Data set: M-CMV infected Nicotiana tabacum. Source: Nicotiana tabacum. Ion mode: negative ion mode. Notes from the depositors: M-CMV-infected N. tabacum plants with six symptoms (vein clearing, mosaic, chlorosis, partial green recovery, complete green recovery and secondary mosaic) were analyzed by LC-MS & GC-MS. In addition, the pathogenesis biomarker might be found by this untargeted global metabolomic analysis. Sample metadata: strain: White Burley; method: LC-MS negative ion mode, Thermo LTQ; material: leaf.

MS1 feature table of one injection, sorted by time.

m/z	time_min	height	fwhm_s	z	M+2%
667.5	4.97	2.0e3	2	-	-
372.2	4.97	1.1e3	3	-	-
432.8	4.97	1.0e3	9	-	-
730.4	4.97	8.3e2	3	-	-
775.6	4.97	7.4e2	9	-	-
591.4	4.97	7.2e2	4	-	-
86.2	4.98	1.4e3	3	-	-
732.0	4.98	9.6e2	5	-	-
357.7	4.98	9.3e2	4	-	-
371.0	4.98	8.7e2	4	-	-
758.6	4.98	7.7e2	8	-	-
789.1	4.98	7.5e2	3	-	-
655.3	4.98	7.5e2	3	-	-
303.2	4.99	2.2e3	2	-	-
320.4	4.99	1.0e3	2	-	-
846.4	4.99	8.8e2	6	-	-
517.4	4.99	6.9e2	6	-	-
964.6	4.99	6.7e2	7	-	-
180.1	4.99	2.8e3	55	-	-
236.2	4.99	1.6e3	4	-	-
962.5	4.99	1.5e3	2	-	-
220.3	4.99	1.1e3	12	-	-
650.5	4.99	1.1e3	5	-	-
763.3	4.99	1.0e3	4	-	-
744.7	4.99	8.5e2	9	-	-
625.3	4.99	8.0e2	4	-	-
851.4	4.99	7.4e2	14	-	-
814.0	4.99	7.0e2	2	-	-
888.7	4.99	6.8e2	5	-	-
187.2	5.00	5.3e3	6	-	-
379.1	5.00	1.3e3	8	-	-
647.3	5.00	1.2e3	4	-	-
376.4	5.00	1.1e3	8	-	-
465.3	5.00	9.9e2	7	-	-
685.3	5.00	9.5e2	8	-	-
622.5	5.00	7.5e2	6	-	-
933.2	5.00	7.2e2	4	-	-
704.4	5.00	7.2e2	6	-	-
323.3	5.01	5.6e3	2	1	24
183.1	5.01	5.1e3	106	-	-
